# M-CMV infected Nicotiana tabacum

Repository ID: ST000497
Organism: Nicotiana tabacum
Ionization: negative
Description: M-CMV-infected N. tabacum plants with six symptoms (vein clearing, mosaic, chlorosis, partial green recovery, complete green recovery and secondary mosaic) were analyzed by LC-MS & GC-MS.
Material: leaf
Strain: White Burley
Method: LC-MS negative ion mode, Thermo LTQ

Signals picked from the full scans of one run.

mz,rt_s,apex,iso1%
307.1,103,1.5e3,-
419.1,103,1.0e3,-
329.2,103,8.8e2,-
356.1,103,8.1e2,-
350.3,103,7.0e2,-
201.1,104,1.7e3,-
351.1,104,1.5e3,-
666.3,104,1.3e3,40
230.2,104,1.4e3,-
246.0,104,1.4e3,-
333.2,104,6.2e2,-
230.9,105,4.1e3,-
217.1,105,1.7e3,-
314.8,105,1.4e3,-
429.1,105,1.2e3,-
90.3,105,2.9e3,-
403.2,105,1.1e3,-
515.3,105,1.0e3,37
385.0,106,3.4e3,20
258.2,106,9.0e2,-
435.2,106,8.6e2,-
337.2,106,8.2e2,-
343.2,106,1.2e3,27
447.3,106,1.2e3,35
379.2,106,7.6e2,-
263.1,107,4.9e3,21
343.1,107,1.6e3,21
594.1,107,8.7e2,-
369.2,107,7.8e2,-
577.0,107,6.4e2,54
245.1,108,2.4e3,-
262.2,108,1.7e3,-
398.0,108,1.2e3,-
247.1,108,1.1e3,-
317.2,108,5.2e3,-
306.6,108,2.6e3,-
250.4,108,1.6e3,-
314.1,108,9.5e2,-
363.1,108,5.9e2,-
291.1,109,1.3e3,-
292.1,109,7.2e2,-
327.1,109,9.2e2,-
429.2,110,8.7e2,37
403.2,110,6.8e2,-
387.2,111,1.1e3,-
379.1,111,6.3e2,-
381.2,111,1.4e3,-
189.1,111,8.6e2,-
316.9,111,6.1e2,-
295.2,112,1.5e3,-
451.9,112,1.2e3,-
311.1,112,2.8e3,26
155.1,112,2.6e3,-
329.1,112,1.9e3,34
543.3,112,6.2e2,52
433.2,113,2.0e3,45
361.2,113,1.2e3,30
421.1,113,8.3e2,-
509.1,113,1.9e3,32
405.2,113,1.5e3,-
403.2,114,3.1e3,-
279.1,114,4.8e3,-
451.5,114,1.4e3,-
346.2,114,9.8e2,-
474.4,114,6.5e2,-
365.3,114,5.9e2,-
315.1,115,4.9e3,17
452.2,115,3.8e3,29
256.2,115,3.8e3,28
342.2,115,3.3e3,-
230.0,115,2.8e3,-
218.0,115,2.7e3,-
217.0,115,2.4e3,-
358.2,115,2.4e3,-
118.1,115,2.2e3,-
86.4,115,2.2e3,-
352.2,115,1.9e3,-
345.2,115,1.8e3,-
229.1,115,1.7e3,-
244.1,115,1.7e3,-
242.1,115,1.6e3,-
382.2,115,1.6e3,-
205.0,115,1.6e3,-
359.2,115,1.6e3,-
317.2,115,1.5e3,-
384.2,115,1.5e3,-
385.1,115,1.5e3,-
351.1,115,1.4e3,-
258.2,115,1.4e3,-
216.0,115,1.3e3,-
344.2,115,1.3e3,-
383.2,115,1.3e3,-
343.1,115,1.3e3,-
228.1,115,1.2e3,-
341.3,115,1.2e3,-
450.3,115,1.2e3,-
274.2,115,9.3e2,-
539.5,115,9.0e2,-
538.6,115,8.6e2,-
713.3,115,6.9e2,45
